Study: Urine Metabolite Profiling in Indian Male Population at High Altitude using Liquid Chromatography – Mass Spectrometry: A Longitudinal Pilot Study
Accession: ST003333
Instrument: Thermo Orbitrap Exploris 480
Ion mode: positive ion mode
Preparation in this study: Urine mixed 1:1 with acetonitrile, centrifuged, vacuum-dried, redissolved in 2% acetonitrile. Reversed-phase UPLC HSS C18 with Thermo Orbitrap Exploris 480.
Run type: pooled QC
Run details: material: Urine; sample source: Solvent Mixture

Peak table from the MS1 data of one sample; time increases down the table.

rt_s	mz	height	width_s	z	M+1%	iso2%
321	270.0797	2.9e6	5	-	-	-
321	244.1180	2.8e6	4	-	-	-
321	387.2019	2.5e6	4	-	-	-
321	158.0601	2.4e6	4	-	-	-
321	332.2181	2.3e6	5	-	-	-
322	246.1701	1.6e7	5	-	-	-
322	229.0643	6.6e6	5	-	-	-
322	360.1293	6.2e6	4	-	-	-
322	228.1596	5.4e6	4	-	-	-
322	189.0911	4.8e6	5	-	-	-
322	264.1266	4.3e6	4	-	-	-
322	107.0492	4.1e6	6	-	-	-
322	132.1020	3.8e6	6	-	-	-
322	164.0377	3.2e6	6	-	-	-
322	403.1352	2.3e6	4	-	-	-
323	255.1341	7.3e6	5	-	-	-
323	182.0812	5.8e6	6	-	-	-
323	324.1808	4.5e6	4	-	-	-
323	303.1440	3.5e6	5	-	-	-
323	288.1920	2.5e6	6	-	-	-
323	301.1759	2.4e6	4	-	-	-
324	314.1964	1.6e7	4	1	17	-
324	507.2431	1.4e7	4	1	20	-
324	147.0765	1.3e7	6	-	-	-
324	356.1935	7.4e6	5	1	20	-
324	244.1316	7.0e6	6	-	-	-
324	326.1171	5.9e6	5	-	-	-
324	281.0900	4.2e6	5	-	-	-
324	304.1216	4.0e6	7	-	-	-
324	485.2610	3.8e6	5	-	-	-
324	101.0710	3.3e6	5	-	-	-
324	403.1714	2.4e6	8	-	-	-
325	310.1650	6.6e6	5	-	-	-
325	342.0692	5.7e6	5	-	-	-
325	452.1587	3.2e6	5	-	-	-
325	390.1223	2.9e6	4	-	-	-
325	371.2279	2.8e6	4	-	-	-
326	147.0805	3.9e6	6	-	-	-
326	197.1285	3.7e6	8	-	-	-
326	440.1920	3.6e6	4	-	-	-
326	285.1335	3.4e6	11	-	-	-
327	340.1757	2.1e7	4	1	17	-
327	274.1110	1.5e7	4	1	12	-
327	207.1017	7.3e6	15	1	12	-
327	348.2384	6.9e6	5	-	-	-
327	428.1953	4.8e6	5	-	-	-
327	320.1242	4.1e6	6	-	-	-
327	323.1539	3.7e6	5	-	-	-
327	283.1155	3.3e6	5	-	-	-
327	287.1492	3.2e6	11	-	-	-
327	261.1335	3.2e6	5	-	-	-
327	393.1583	2.8e6	5	-	-	-
328	330.2278	1.8e7	5	1	16	-
328	423.1800	1.1e7	4	1	26	-
328	225.1123	8.1e6	7	-	-	-
328	346.1975	5.7e6	7	-	-	-
328	199.0966	5.2e6	11	-	-	-
328	218.1752	4.7e6	5	-	-	-
328	293.1168	4.5e6	4	-	-	-
328	608.3128	4.4e6	4	-	-	-
328	155.0704	4.2e6	6	-	-	-
328	291.1740	3.4e6	4	-	-	-
328	345.1547	2.8e6	9	-	-	-
328	376.1607	2.4e6	12	-	-	-
329	228.1596	1.8e7	4	-	-	-
329	269.1498	1.1e7	4	-	-	-
329	210.1490	9.4e6	4	-	-	-
329	339.0505	7.9e6	4	-	-	-
329	231.1130	7.5e6	5	-	-	-
329	304.1393	6.9e6	5	-	-	-
329	179.1068	3.5e6	7	-	-	-
329	163.0391	3.2e6	5	-	-	-
329	267.1804	3.2e6	6	-	-	-
329	172.0969	3.0e6	6	-	-	-
329	279.1342	2.5e6	5	-	-	-
329	366.1762	2.5e6	8	-	-	-
329	265.1104	2.3e6	4	-	-	-
329	158.0965	2.3e6	7	-	-	-
330	402.2338	1.9e7	5	1	17	-
330	284.0953	1.8e7	5	1	16	-
330	245.1861	6.1e6	8	-	-	-
330	306.1372	4.6e6	8	-	-	-
330	315.1554	4.4e6	5	-	-	-
330	402.1400	4.4e6	6	-	-	-
330	385.1134	3.8e6	5	-	-	-
330	169.0860	3.0e6	14	-	-	-
330	220.0970	2.9e6	5	-	-	-
330	209.0810	2.8e6	6	-	-	-
330	407.1905	2.4e6	6	-	-	-
331	374.1450	1.9e7	5	1	18	-
331	377.1459	1.1e7	10	1	16	-
331	169.1700	1.0e7	4	-	-	-
331	163.0755	8.0e6	6	1	10	-
331	189.1275	7.8e6	7	1	18	-
331	418.2077	7.0e6	5	1	18	-
331	418.1713	5.6e6	5	-	-	-
331	461.2135	5.2e6	6	-	-	-
331	324.1808	4.9e6	4	-	-	-
331	339.1076	4.4e6	5	-	-	-
331	390.1949	4.0e6	6	-	-	-
